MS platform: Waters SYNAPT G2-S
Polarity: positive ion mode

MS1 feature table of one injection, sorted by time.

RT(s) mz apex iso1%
599 350.253 5.6e2 -
599 333.151 4.7e2 -
599 303.105 4.5e2 -
599 360.363 4.3e2 -
599 284.332 3.4e2 -
599 200.184 2.5e2 -
602 261.110 1.8e3 -
602 337.105 1.3e3 -
602 471.362 1.2e3 -
602 705.512 7.9e2 -
602 176.119 7.3e2 -
602 239.089 6.8e2 -
602 350.263 6.8e2 -
602 289.125 5.9e2 -
602 359.104 5.3e2 -
602 373.221 4.8e2 -
602 388.393 4.2e2 -
602 280.097 4.1e2 -
602 293.173 3.9e2 -
602 135.092 3.7e2 -
602 251.127 3.5e2 -
602 150.091 3.4e2 -
602 537.352 3.2e2 -
606 466.318 2.2e3 -
606 301.075 1.5e3 -
606 327.100 1.4e3 -
606 343.131 1.4e3 27
606 523.359 8.9e2 -
606 379.113 6.0e2 -
606 107.061 4.0e2 -
606 308.208 3.6e2 -
606 675.515 3.0e2 -
606 163.087 2.7e2 -
606 269.207 2.6e2 -
611 383.313 1.8e3 -
611 174.128 1.1e3 -
611 343.074 5.8e2 -
611 447.100 5.1e2 -
611 817.667 5.0e2 -
611 533.343 4.3e2 -
611 359.202 4.3e2 -
611 557.093 4.1e2 -
614 515.391 1.6e3 -
614 427.339 8.3e2 -
614 430.388 5.9e2 -
614 220.111 5.8e2 -
614 449.199 5.6e2 -
614 343.172 4.2e2 -
614 401.211 4.0e2 -
614 128.954 3.2e2 -
619 495.339 2.4e3 -
619 315.177 1.2e3 -
619 243.120 1.1e3 -
619 331.209 1.0e3 -
619 216.837 6.7e2 -
619 285.204 6.5e2 -
619 172.112 4.4e2 -
619 352.809 4.2e2 -
619 465.174 3.7e2 -
619 621.273 3.6e2 -
619 302.079 3.5e2 -
622 201.074 1.3e3 -
622 582.402 1.1e3 -
622 349.271 9.0e2 -
622 224.029 6.2e2 -
622 285.131 6.1e2 -
622 313.235 4.5e2 -
622 178.123 4.5e2 -
622 421.147 4.1e2 -
622 277.105 3.7e2 -
622 608.784 3.4e2 -
622 168.114 3.1e2 -
622 164.082 2.8e2 -
622 165.140 2.6e2 -
622 120.082 2.6e2 -
627 273.094 1.9e3 -
627 279.093 1.6e3 -
627 332.331 1.4e3 -
627 261.131 1.2e3 -
627 320.864 6.1e2 -
627 164.118 6.1e2 -
627 593.345 6.1e2 -
627 157.084 5.2e2 -
627 829.721 4.9e2 -
627 350.268 4.1e2 -
627 167.080 4.0e2 -
627 377.212 4.0e2 -
627 724.781 3.9e2 -
627 509.328 3.8e2 -
627 359.105 3.8e2 -
627 789.634 3.3e2 -
627 357.146 3.2e2 -
631 793.563 1.9e3 -
631 271.151 1.0e3 -
631 137.108 9.0e2 -
631 377.120 5.9e2 -
631 259.115 5.4e2 -
631 137.071 5.3e2 -
631 153.114 4.4e2 -
631 705.497 4.0e2 -
631 808.746 3.2e2 -
631 203.129 2.5e2 -
634 661.485 1.9e3 -
634 257.136 1.4e3 -
634 507.364 7.4e2 -
634 488.872 4.1e2 -
634 533.219 3.1e2 -
634 262.113 2.8e2 -
634 221.162 2.7e2 -
634 444.243 2.7e2 -
639 441.355 2.6e3 -
639 317.120 2.3e3 -
639 485.380 2.0e3 -
639 405.172 9.8e2 -
639 150.103 8.9e2 -
639 566.887 6.9e2 -
639 702.861 6.1e2 -
639 289.126 6.0e2 -
639 382.316 5.7e2 -
639 149.023 5.3e2 -
639 241.176 4.9e2 -
639 337.234 4.8e2 -
639 362.147 4.4e2 -
639 180.113 4.0e2 -
639 354.895 3.4e2 -
639 134.097 3.2e2 -
639 414.214 2.4e2 -
643 163.098 8.1e2 -
643 144.081 6.6e2 -
643 845.697 5.0e2 -
643 663.451 4.5e2 -
643 164.144 4.5e2 -
643 443.181 4.2e2 -
643 605.394 4.0e2 -
643 165.049 3.8e2 -
643 438.857 3.8e2 -
643 329.157 3.7e2 -
643 792.768 2.7e2 -
647 375.214 1.4e3 19
647 245.100 1.2e3 -
647 152.119 6.8e2 -
647 691.511 6.7e2 -
647 634.877 5.9e2 -
647 313.162 4.9e2 -
647 398.239 4.8e2 -
647 270.978 4.8e2 -
647 831.681 4.6e2 -
647 155.155 3.6e2 -
647 557.094 3.3e2 -
647 588.802 3.2e2 -
647 175.134 3.2e2 -
647 204.125 3.2e2 -
647 705.530 3.1e2 -
647 801.694 3.1e2 -
647 192.139 3.1e2 -
647 130.159 3.0e2 -
651 718.835 8.3e2 -
651 304.300 7.5e2 -
651 139.099 6.6e2 -
651 284.294 4.0e2 -
651 312.258 3.2e2 -
651 399.248 3.1e2 -
651 758.218 2.6e2 -
656 360.244 1.4e3 -
656 361.146 1.4e3 -
656 230.248 1.3e3 -
656 216.130 7.8e2 -
656 598.835 6.6e2 -
656 787.583 6.3e2 -
656 761.566 6.3e2 47
656 245.136 6.1e2 -
656 274.169 5.7e2 -
656 719.518 5.5e2 -
656 195.123 4.7e2 -
656 178.134 4.2e2 -
656 166.110 4.1e2 -
656 293.172 3.9e2 -
656 776.793 3.8e2 -
656 179.119 3.7e2 -
656 287.146 3.7e2 -
656 352.103 3.5e2 -
656 114.092 3.4e2 -
656 289.069 3.3e2 -
656 192.175 3.1e2 -
656 846.695 2.9e2 -
656 174.103 2.5e2 -
656 175.098 2.2e2 -
656 207.096 2.1e2 -
656 144.928 1.9e2 -
659 158.097 1.0e3 -
659 271.188 9.4e2 -
659 162.103 8.4e2 -
659 166.098 7.8e2 -
659 734.810 6.6e2 -
659 255.121 6.1e2 -
659 103.076 5.8e2 -
659 201.110 5.4e2 -
659 262.180 4.2e2 -
659 614.805 4.0e2 -
659 770.849 4.0e2 -
659 172.112 3.8e2 -
659 250.868 3.6e2 -
659 745.590 3.3e2 -
659 771.607 3.2e2 -
659 172.152 2.9e2 -
659 162.111 2.5e2 -
659 124.076 2.2e2 -
659 292.073 2.2e2 -
663 215.089 7.8e2 -
663 478.834 4.5e2 -
663 624.847 4.5e2 -
663 181.095 4.0e2 -
663 329.193 3.8e2 -
663 520.817 2.9e2 -
663 377.176 2.3e2 -
663 303.141 2.2e2 -
667 111.092 1.1e3 -
667 136.113 8.2e2 -
667 556.859 3.8e2 -
667 218.921 3.7e2 -
667 240.003 2.8e2 -
667 163.123 2.4e2 -
671 229.105 4.2e2 -
671 202.134 3.8e2 -
671 259.150 2.8e2 -
675 442.296 4.7e2 -
675 761.575 2.9e2 -
675 817.659 2.8e2 -
679 611.421 1.2e3 87
679 608.943 1.0e3 -
679 274.171 5.4e2 -
679 151.124 5.0e2 -
679 177.114 5.0e2 -
679 250.179 4.3e2 -
679 630.788 2.9e2 -
684 185.115 1.1e3 -
684 227.126 6.0e2 -
684 136.022 5.7e2 -
684 452.832 5.3e2 -
684 469.386 4.4e2 -
684 150.977 4.2e2 -
684 257.099 3.7e2 -
684 191.130 3.5e2 -
684 199.095 3.3e2 -
684 120.082 3.2e2 -
684 642.820 3.0e2 -
684 621.273 2.9e2 -
684 261.145 2.8e2 -
684 154.098 2.8e2 -
684 192.113 2.6e2 -
684 336.839 2.2e2 -
687 179.064 1.6e3 -
687 175.133 5.5e2 -
687 220.112 3.6e2 -
687 126.087 3.6e2 -
687 150.092 3.2e2 -
687 770.846 2.8e2 -
687 426.828 2.7e2 -
687 422.883 2.5e2 -
687 182.191 2.0e2 -
691 199.181 1.5e3 -
691 125.071 5.0e2 -
691 207.112 4.0e2 -
691 361.243 3.7e2 -
691 214.112 3.1e2 -
691 274.097 2.8e2 -
691 241.106 2.4e2 -
691 110.061 2.1e2 -
695 661.464 6.1e2 -
695 614.815 2.9e2 -
695 692.834 2.9e2 -
695 191.117 2.4e2 -
695 256.264 2.1e2 -
699 637.966 6.9e2 -
699 139.087 6.7e2 -
699 258.140 3.1e2 -
699 181.109 2.7e2 -
699 126.078 2.3e2 -
703 135.003 6.7e2 -
703 178.159 3.2e2 -
703 138.092 3.1e2 -
703 624.844 2.7e2 -
703 844.783 2.6e2 -
703 122.072 2.1e2 -
703 338.341 2.0e2 -
703 159.092 2.0e2 -
707 187.126 1.1e3 -
707 152.083 3.2e2 -
707 776.792 2.6e2 -
707 161.019 2.5e2 -
707 279.193 2.4e2 -
707 299.147 2.2e2 -
707 282.278 1.8e2 -
712 469.328 7.5e2 -
712 277.105 4.5e2 -
712 358.149 4.0e2 -
712 221.163 3.5e2 -
712 308.207 2.8e2 -
712 438.855 2.8e2 -
712 221.115 2.1e2 -
715 485.300 7.3e2 -
715 187.095 6.5e2 -
715 152.107 4.2e2 -
715 360.362 3.8e2 -
715 184.112 3.2e2 -
715 111.067 2.3e2 -
718 631.111 2.6e3 56
718 125.083 2.5e3 -
718 373.121 1.1e3 -
718 109.077 8.3e2 -
718 355.069 5.6e2 -
718 425.133 5.4e2 -
718 133.077 5.3e2 -
718 389.095 4.2e2 -
718 669.464 4.0e2 -
718 336.128 3.4e2 -
718 818.665 2.9e2 -
718 787.587 2.4e2 -
723 357.147 1.8e3 -
723 149.108 5.3e2 -
723 201.112 4.6e2 -
723 325.271 4.4e2 -
723 220.108 3.7e2 -
723 172.113 3.5e2 -
723 156.081 3.0e2 -
723 183.095 2.6e2 -
723 329.157 2.5e2 -
723 167.093 2.4e2 -
727 686.200 2.7e3 -
727 705.132 2.1e3 67
727 125.108 1.3e3 -
727 167.080 5.3e2 -
727 441.106 3.7e2 -
727 136.049 3.0e2 -
727 493.123 2.8e2 -
727 789.623 2.8e2 -
727 393.300 2.8e2 -
727 786.819 2.7e2 -
727 228.232 2.3e2 -
731 174.083 7.0e2 -
731 236.170 5.2e2 -
731 165.139 4.5e2 -
731 167.118 4.4e2 -
731 262.182 4.1e2 -
731 104.071 4.0e2 -
731 307.188 3.6e2 -
731 174.102 3.3e2 -
731 712.231 3.2e2 -
731 291.157 2.6e2 -
731 155.118 2.1e2 -
735 138.103 1.3e3 -
735 243.121 1.2e3 -
735 139.123 5.8e2 -
735 165.048 4.0e2 -
735 504.847 3.8e2 -
735 127.087 2.9e2 -
735 192.175 2.8e2 -
735 175.098 2.7e2 -
735 682.790 2.7e2 -
735 376.258 2.7e2 -
735 577.247 2.2e2 -
735 435.165 1.6e2 -
740 122.097 1.6e3 -
740 110.072 8.1e2 -
740 333.094 7.5e2 -
740 355.151 5.0e2 -
740 350.254 3.9e2 -
740 829.728 3.0e2 -
740 214.113 2.9e2 -
740 305.153 2.9e2 -
740 255.061 2.8e2 -
740 163.086 2.1e2 -
740 140.083 1.9e2 -
740 437.205 1.6e2 -
743 354.285 8.1e2 -
743 100.076 3.9e2 -
743 520.816 2.2e2 -
743 168.081 2.1e2 -
743 168.140 2.0e2 -
746 166.098 8.5e2 -
746 201.110 5.5e2 -
746 382.313 4.0e2 -
746 175.123 3.8e2 -
746 188.117 3.4e2 -
746 232.169 3.0e2 -
746 134.097 2.9e2 -
746 624.845 2.7e2 -
746 345.185 2.6e2 -
746 834.741 2.5e2 -
746 766.763 2.4e2 -
746 207.124 2.3e2 -
746 244.122 2.1e2 -
746 300.884 1.8e2 -
746 143.959 1.7e2 -
751 136.087 4.4e2 -
751 192.138 4.2e2 -
751 181.095 3.8e2 -
751 846.701 2.9e2 -
751 192.124 2.0e2 -
755 663.452 2.8e3 -
